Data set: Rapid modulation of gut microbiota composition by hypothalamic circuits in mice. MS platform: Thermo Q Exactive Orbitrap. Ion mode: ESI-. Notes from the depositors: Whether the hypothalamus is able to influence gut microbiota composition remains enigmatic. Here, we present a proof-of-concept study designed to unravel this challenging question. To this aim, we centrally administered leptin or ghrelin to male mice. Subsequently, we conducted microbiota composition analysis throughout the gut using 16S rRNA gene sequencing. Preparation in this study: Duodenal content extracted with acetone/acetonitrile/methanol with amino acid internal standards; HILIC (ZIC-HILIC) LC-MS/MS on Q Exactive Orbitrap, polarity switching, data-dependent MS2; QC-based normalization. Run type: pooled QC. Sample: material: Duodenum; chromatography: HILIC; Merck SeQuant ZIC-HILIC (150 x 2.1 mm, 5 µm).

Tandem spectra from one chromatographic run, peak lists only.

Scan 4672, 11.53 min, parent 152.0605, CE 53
{"ions": [[73.928, 12.5], [91.989, 27.1], [107.068, 100.0], [134.050, 26.3], [152.061, 23.6]]}

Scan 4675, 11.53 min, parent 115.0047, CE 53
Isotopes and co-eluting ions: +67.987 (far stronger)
{"ions": [[53.110, 70.9], [54.385, 76.2], [55.332, 74.1], [56.887, 79.8], [65.633, 83.9], [71.014, 84.3], [95.662, 87.6], [99.610, 93.0], [102.193, 100.0]]}

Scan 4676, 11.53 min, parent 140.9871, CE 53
{"ions": [[69.477, 61.7], [71.595, 59.0], [90.677, 69.9], [91.524, 61.0], [91.990, 100.0]]}

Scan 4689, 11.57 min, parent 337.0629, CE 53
{"ions": [[91.991, 100.0], [96.894, 38.8], [102.057, 86.6], [156.871, 47.8]]}

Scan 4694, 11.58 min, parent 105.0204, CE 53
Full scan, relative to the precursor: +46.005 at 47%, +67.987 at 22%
{"ions": [[51.408, 11.1], [59.014, 100.0], [59.469, 12.1], [59.778, 11.9], [60.490, 12.0], [60.522, 13.6], [63.503, 14.0], [73.766, 13.3], [75.661, 12.0], [85.626, 10.7], [91.990, 14.5], [98.289, 14.0], [102.607, 12.5], [105.020, 52.3]]}

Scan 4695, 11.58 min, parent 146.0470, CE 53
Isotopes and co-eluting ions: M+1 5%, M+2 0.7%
{"ions": [[78.109, 22.6], [91.993, 100.0], [104.062, 31.9], [110.970, 24.2]]}

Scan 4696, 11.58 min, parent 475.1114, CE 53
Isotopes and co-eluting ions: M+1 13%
{"ions": [[91.990, 100.0], [102.123, 32.2], [105.853, 37.7], [128.833, 37.4], [308.034, 42.7], [319.869, 44.3]]}

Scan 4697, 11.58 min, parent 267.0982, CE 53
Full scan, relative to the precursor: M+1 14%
{"ions": [[56.039, 56.7], [56.948, 51.0], [73.041, 76.7], [74.010, 59.7], [83.944, 60.4], [91.989, 100.0], [91.994, 85.2]]}

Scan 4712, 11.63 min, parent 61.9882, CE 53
{"ions": [[61.988, 100.0]]}

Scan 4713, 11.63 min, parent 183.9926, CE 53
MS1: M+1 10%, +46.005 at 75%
{"ions": [[68.996, 100.0], [69.999, 58.3], [75.884, 6.4], [91.990, 13.5], [91.995, 8.3], [112.987, 14.5], [113.990, 16.7], [127.846, 7.6]]}

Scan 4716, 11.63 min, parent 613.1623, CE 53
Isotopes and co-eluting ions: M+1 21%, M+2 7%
{"ions": [[67.981, 50.1], [74.025, 58.1], [77.973, 47.0], [143.048, 62.8], [278.938, 60.8], [279.004, 59.2], [306.076, 100.0], [414.698, 59.1], [537.640, 55.7]]}

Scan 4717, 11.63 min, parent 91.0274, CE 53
{"ions": [[54.322, 79.3], [59.964, 100.0]]}

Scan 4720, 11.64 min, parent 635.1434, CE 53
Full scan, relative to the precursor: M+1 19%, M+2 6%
{"ions": [[91.992, 100.0], [126.033, 17.5], [167.047, 20.1], [201.931, 19.2], [234.036, 20.3], [536.377, 22.6]]}

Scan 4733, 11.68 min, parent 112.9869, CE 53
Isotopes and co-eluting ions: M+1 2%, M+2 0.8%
{"ions": [[68.996, 100.0], [84.991, 12.3], [112.987, 6.8]]}

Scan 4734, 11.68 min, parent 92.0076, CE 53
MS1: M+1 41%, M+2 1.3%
{"ions": [[50.726, 100.0], [58.090, 94.7], [58.475, 81.5], [80.260, 91.4]]}

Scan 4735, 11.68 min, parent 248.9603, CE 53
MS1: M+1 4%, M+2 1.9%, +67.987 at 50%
{"ions": [[74.046, 10.5], [79.938, 8.6], [90.028, 8.9], [91.988, 15.1], [91.993, 19.5], [97.050, 9.7], [112.987, 100.0]]}

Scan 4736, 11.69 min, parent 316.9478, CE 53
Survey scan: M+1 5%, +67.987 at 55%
{"ions": [[52.018, 10.0], [59.030, 11.9], [71.062, 10.4], [99.994, 11.7], [112.987, 100.0]]}

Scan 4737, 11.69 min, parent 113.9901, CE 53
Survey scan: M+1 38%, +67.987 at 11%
{"ions": [[51.577, 91.1], [52.524, 92.6], [55.756, 84.6], [56.792, 78.7], [63.844, 88.5], [103.443, 100.0]]}

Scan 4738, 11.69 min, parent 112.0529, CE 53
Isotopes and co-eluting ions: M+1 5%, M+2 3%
{"ions": [[75.048, 6.4], [91.990, 17.8], [91.995, 5.6], [103.116, 5.9], [112.053, 100.0]]}

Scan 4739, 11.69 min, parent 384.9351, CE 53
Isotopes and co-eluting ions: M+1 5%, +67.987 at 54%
{"ions": [[91.990, 44.9], [91.995, 19.3], [112.987, 100.0], [183.950, 12.0], [217.269, 11.7], [248.961, 37.5], [275.252, 12.6], [311.077, 11.9], [318.844, 11.9], [339.720, 11.5]]}

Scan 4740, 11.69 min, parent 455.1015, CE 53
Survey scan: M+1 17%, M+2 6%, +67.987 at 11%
{"ions": [[82.882, 25.7], [91.992, 100.0]]}

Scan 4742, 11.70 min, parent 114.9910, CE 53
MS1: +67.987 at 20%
{"ions": [[53.438, 75.2], [58.334, 96.1], [62.363, 100.0], [62.525, 92.0]]}

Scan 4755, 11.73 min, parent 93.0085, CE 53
{"ions": [[52.749, 60.6], [93.010, 100.0]]}

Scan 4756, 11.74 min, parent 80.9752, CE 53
{"ions": [[54.304, 93.5], [54.441, 82.8], [59.162, 90.9], [61.732, 96.1], [68.673, 100.0], [77.874, 91.1]]}

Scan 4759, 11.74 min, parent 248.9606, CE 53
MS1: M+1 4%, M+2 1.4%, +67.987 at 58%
{"ions": [[84.061, 53.7], [112.987, 68.0], [113.990, 100.0], [206.130, 48.1], [239.023, 52.0]]}

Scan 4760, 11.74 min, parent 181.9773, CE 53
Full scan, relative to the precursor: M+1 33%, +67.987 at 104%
{"ions": [[91.989, 100.0], [91.996, 41.8], [98.016, 17.6], [112.987, 34.1], [113.991, 42.4], [134.890, 19.6], [148.081, 20.9], [157.110, 20.0]]}

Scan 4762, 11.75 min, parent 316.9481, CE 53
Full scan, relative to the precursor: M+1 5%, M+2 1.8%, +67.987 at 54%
{"ions": [[52.934, 17.9], [91.989, 100.0], [112.987, 52.2], [113.990, 20.7], [215.124, 22.0]]}

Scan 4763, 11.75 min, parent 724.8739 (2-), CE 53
{"ions": [[112.987, 100.0], [142.478, 4.5], [166.422, 5.7], [180.975, 6.9], [199.737, 4.8], [285.365, 4.8], [294.901, 4.5], [316.949, 5.7], [384.937, 7.1], [407.342, 4.4], [424.475, 5.7], [452.923, 13.4], [520.912, 11.5], [588.897, 43.0], [603.616, 6.4], [626.202, 4.9], [656.889, 9.8]]}

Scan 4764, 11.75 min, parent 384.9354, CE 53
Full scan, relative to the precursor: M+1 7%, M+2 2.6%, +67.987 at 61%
{"ions": [[74.067, 28.7], [91.987, 27.3], [91.992, 100.0], [112.987, 42.9], [113.991, 44.1], [142.945, 25.9]]}

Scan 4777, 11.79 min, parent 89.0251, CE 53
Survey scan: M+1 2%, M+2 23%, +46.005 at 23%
{"ions": [[60.321, 3.9], [71.014, 5.6], [89.025, 100.0]]}

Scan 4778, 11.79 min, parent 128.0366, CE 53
{"ions": [[52.881, 43.4], [54.147, 42.0], [55.550, 39.1], [60.722, 57.4], [92.764, 45.4], [94.371, 50.1], [110.735, 46.8], [111.325, 43.5], [128.037, 100.0]]}

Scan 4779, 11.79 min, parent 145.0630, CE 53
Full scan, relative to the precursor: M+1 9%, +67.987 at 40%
{"ions": [[84.046, 44.4], [91.992, 86.4], [101.073, 23.2], [127.053, 48.7], [128.036, 26.4], [145.063, 100.0]]}

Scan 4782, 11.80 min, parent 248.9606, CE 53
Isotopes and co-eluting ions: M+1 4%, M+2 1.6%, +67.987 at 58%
{"ions": [[50.284, 35.5], [50.419, 44.4], [55.114, 37.5], [55.824, 41.3], [68.996, 100.0], [74.253, 37.7], [76.862, 40.2], [79.670, 46.7], [90.357, 38.0], [90.927, 42.7], [96.421, 46.3], [111.500, 42.6], [135.499, 43.5], [153.650, 44.4], [191.523, 45.9]]}

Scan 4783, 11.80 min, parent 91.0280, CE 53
{"ions": [[63.087, 80.6], [70.384, 100.0], [85.103, 80.3], [87.569, 78.9], [87.575, 97.9]]}

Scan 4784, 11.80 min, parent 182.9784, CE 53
{"ions": [[68.996, 100.0], [112.987, 24.7]]}

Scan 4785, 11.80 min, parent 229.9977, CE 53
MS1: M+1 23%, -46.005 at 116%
{"ions": [[68.996, 100.0], [69.999, 33.8], [91.993, 44.2], [112.987, 12.8], [113.991, 17.3], [143.104, 8.9], [158.126, 9.5]]}

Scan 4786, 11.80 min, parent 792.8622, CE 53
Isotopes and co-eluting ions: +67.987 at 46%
{"ions": [[60.966, 22.3], [91.988, 100.0], [91.995, 83.5], [112.987, 91.3], [127.080, 24.5], [137.142, 22.4], [204.973, 29.6], [256.763, 30.2], [520.908, 31.2]]}

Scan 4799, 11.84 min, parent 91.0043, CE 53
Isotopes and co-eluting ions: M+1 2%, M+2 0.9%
{"ions": [[55.459, 99.7], [73.312, 100.0]]}

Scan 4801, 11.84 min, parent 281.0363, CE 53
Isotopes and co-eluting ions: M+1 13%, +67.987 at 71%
{"ions": [[74.025, 14.7], [84.046, 20.3], [127.053, 45.6], [145.063, 100.0], [213.051, 26.9], [247.871, 14.9], [262.166, 16.0]]}

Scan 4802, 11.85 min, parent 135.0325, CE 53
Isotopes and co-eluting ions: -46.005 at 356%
{"ions": [[59.091, 9.4], [63.896, 10.0], [65.015, 39.6], [66.010, 10.8], [71.944, 9.9], [89.025, 12.5], [92.026, 100.0], [104.908, 10.8], [109.921, 12.0], [135.033, 62.1]]}

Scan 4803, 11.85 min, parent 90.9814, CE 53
{"ions": [[55.357, 100.0]]}

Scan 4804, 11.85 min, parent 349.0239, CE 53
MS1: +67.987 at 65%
{"ions": [[91.061, 18.1], [91.994, 25.5], [97.886, 19.9], [127.053, 30.9], [139.181, 22.3], [145.063, 100.0], [148.042, 21.3], [246.283, 19.5]]}

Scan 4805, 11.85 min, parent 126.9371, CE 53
{"ions": [[59.014, 32.7], [82.947, 100.0], [121.129, 23.2]]}

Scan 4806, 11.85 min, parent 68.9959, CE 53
{"ions": [[59.904, 94.6], [60.348, 90.4], [64.743, 100.0]]}

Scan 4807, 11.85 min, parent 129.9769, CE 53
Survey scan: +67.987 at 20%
{"ions": [[61.988, 100.0], [86.870, 6.0], [88.041, 9.9], [91.989, 20.0]]}

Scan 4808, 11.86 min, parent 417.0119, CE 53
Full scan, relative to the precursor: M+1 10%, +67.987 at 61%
{"ions": [[67.020, 25.1], [76.002, 26.4], [91.987, 29.9], [91.992, 95.3], [111.876, 27.4], [145.064, 100.0], [223.778, 31.8], [224.044, 33.9]]}

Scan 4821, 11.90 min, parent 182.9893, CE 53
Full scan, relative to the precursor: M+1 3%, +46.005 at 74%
{"ions": [[68.996, 100.0], [112.987, 24.8]]}

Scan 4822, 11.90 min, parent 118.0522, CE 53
{"ions": [[56.083, 25.7], [72.009, 78.2], [74.025, 100.0], [91.991, 46.4], [118.052, 66.5]]}

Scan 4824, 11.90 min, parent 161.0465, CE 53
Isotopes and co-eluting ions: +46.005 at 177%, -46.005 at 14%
{"ions": [[50.064, 61.4], [63.050, 67.6], [73.029, 100.0], [98.983, 74.1], [155.864, 89.1]]}

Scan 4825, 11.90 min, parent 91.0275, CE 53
{"ions": [[54.877, 89.1], [56.184, 90.5], [56.272, 96.0], [65.583, 95.5], [74.227, 100.0]]}

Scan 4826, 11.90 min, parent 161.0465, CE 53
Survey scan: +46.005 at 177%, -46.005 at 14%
{"ions": [[51.957, 67.9], [53.958, 76.0], [57.465, 77.7], [66.784, 73.3], [128.666, 86.9], [138.179, 100.0]]}

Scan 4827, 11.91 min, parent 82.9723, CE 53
{"ions": [[54.318, 100.0], [54.534, 91.7], [57.417, 91.1]]}

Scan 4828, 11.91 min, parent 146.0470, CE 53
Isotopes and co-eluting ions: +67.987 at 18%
{"ions": [[50.847, 40.0], [58.340, 48.5], [76.364, 55.3], [77.532, 51.3], [81.172, 52.7], [86.285, 53.8], [93.296, 56.9], [98.096, 49.3], [102.057, 100.0], [119.896, 60.0]]}

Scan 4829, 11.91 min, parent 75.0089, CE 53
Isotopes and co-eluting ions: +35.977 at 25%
{"ions": [[52.246, 12.6], [61.577, 11.6], [62.528, 12.2], [66.987, 13.0], [70.228, 12.9], [75.009, 100.0]]}

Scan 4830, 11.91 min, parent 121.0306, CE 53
{"ions": [[67.706, 19.2], [91.993, 22.0], [121.031, 100.0]]}

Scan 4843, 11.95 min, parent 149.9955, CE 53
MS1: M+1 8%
{"ions": [[56.992, 54.0], [91.993, 88.5], [126.988, 64.2], [149.996, 100.0]]}

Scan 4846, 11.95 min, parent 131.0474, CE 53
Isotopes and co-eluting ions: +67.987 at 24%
{"ions": [[58.030, 32.4], [65.958, 27.3], [79.955, 31.8], [82.927, 28.7], [88.089, 29.0], [91.992, 51.5], [98.972, 29.6], [113.038, 32.3], [114.021, 100.0]]}

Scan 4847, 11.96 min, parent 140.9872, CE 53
{"ions": [[50.158, 74.1], [65.735, 77.3], [69.854, 81.7], [70.417, 89.6], [75.774, 89.6], [77.388, 93.1], [81.119, 90.0], [96.665, 82.0], [121.503, 100.0]]}

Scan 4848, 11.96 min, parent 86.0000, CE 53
{"ions": [[66.133, 13.3], [68.223, 12.7], [71.004, 12.7], [71.604, 14.5], [86.000, 100.0]]}

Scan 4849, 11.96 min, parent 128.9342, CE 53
{"ions": [[55.931, 24.7], [57.204, 22.2], [61.714, 22.0], [72.348, 26.6], [84.944, 100.0], [108.743, 29.7]]}

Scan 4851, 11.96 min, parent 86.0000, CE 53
{"ions": [[51.188, 77.6], [60.023, 70.2], [60.406, 100.0], [65.621, 73.5], [70.177, 74.0], [72.815, 85.1], [78.759, 84.0]]}

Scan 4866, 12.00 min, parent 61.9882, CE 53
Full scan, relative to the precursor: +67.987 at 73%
{"ions": [[61.988, 100.0]]}

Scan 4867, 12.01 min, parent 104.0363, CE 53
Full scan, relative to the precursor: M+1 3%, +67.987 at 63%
{"ions": [[72.009, 54.6], [74.025, 100.0], [87.989, 2.1], [91.994, 2.2], [104.037, 53.0]]}

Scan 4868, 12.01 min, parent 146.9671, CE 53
{"ions": [[61.988, 100.0]]}

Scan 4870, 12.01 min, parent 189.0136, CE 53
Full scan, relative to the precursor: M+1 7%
{"ions": [[61.988, 100.0], [74.025, 4.2], [91.992, 2.3], [104.037, 3.7], [145.063, 2.9]]}

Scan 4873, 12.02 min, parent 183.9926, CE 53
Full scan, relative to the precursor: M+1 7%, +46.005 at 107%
{"ions": [[68.996, 100.0], [69.999, 47.9], [112.987, 9.4], [113.991, 35.1]]}

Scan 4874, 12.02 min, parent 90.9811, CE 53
{"ions": [[65.176, 100.0], [70.147, 77.6], [77.739, 83.8]]}

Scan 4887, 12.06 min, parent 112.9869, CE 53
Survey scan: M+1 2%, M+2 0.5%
{"ions": [[68.996, 100.0], [112.987, 3.5]]}

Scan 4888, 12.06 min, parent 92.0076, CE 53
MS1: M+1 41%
{"ions": [[86.698, 100.0]]}

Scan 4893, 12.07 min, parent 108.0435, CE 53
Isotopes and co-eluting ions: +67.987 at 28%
{"ions": [[61.988, 89.1], [63.962, 69.9], [75.013, 48.2], [77.029, 100.0], [108.044, 67.8]]}

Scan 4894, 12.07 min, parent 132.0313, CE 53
{"ions": [[71.014, 23.7], [88.041, 100.0], [91.991, 29.3], [115.005, 35.7], [132.032, 47.7]]}

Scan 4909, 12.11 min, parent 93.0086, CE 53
{"ions": [[50.645, 35.8], [64.006, 41.6], [65.015, 100.0], [70.816, 45.0], [89.955, 39.3]]}

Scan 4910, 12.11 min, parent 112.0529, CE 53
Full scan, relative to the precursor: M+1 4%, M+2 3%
{"ions": [[51.143, 4.1], [56.468, 4.0], [69.325, 5.1], [85.040, 4.5], [102.411, 4.4], [112.053, 100.0]]}

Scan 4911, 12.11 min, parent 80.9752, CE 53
{"ions": [[59.533, 78.2], [60.107, 80.4], [63.785, 100.0], [65.560, 81.9]]}
